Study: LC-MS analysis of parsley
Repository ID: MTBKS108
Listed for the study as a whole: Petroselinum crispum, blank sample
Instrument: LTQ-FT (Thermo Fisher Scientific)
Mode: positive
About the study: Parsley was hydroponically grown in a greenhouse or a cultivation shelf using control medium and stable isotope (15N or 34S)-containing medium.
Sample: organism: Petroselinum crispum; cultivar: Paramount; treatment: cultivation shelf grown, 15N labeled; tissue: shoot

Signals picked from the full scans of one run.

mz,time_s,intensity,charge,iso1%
293.2106,5216,4.6e4,-,-
964.8217,5216,4.3e4,-,-
1124.1048,5216,2.8e4,-,-
911.3665,5221,1.4e5,-,-
560.1574,5221,9.5e4,2,75
215.2133,5221,4.9e4,-,-
562.9520,5221,4.8e4,-,-
748.6409,5221,3.4e4,-,-
843.0950,5221,3.3e4,-,-
614.7381,5221,3.2e4,-,-
967.4164,5221,2.9e4,-,-
747.0909,5221,2.8e4,-,-
519.2100,5221,2.7e4,-,-
677.0156,5221,2.4e4,-,-
573.4879,5221,2.1e4,-,-
520.7137,5221,2.1e4,-,-
485.3406,5226,9.5e4,-,-
284.2005,5226,7.9e4,-,-
544.3787,5226,6.4e4,-,-
561.1953,5226,4.2e4,-,-
612.6465,5226,2.6e4,-,-
633.4141,5226,2.0e4,-,-
475.2967,5231,3.2e4,-,-
745.5025,5235,3.4e4,1,56
563.8328,5235,2.6e4,-,-
652.1593,5239,2.5e4,-,-
827.5151,5239,2.3e4,-,-
636.4374,5248,5.7e4,1,44
350.3055,5259,2.5e4,-,-
714.4409,5266,3.6e4,-,-
735.3763,5266,2.9e4,-,-
357.2420,5274,3.4e4,-,-
557.4553,5279,5.4e4,-,-
279.2316,5279,5.1e4,-,-
547.3156,5292,1.2e5,1,32
733.5185,5292,6.5e4,1,66
581.3200,5292,4.4e4,-,-
523.2363,5292,2.7e4,-,-
561.1928,5292,2.3e4,-,-
745.5012,5302,3.5e4,-,-
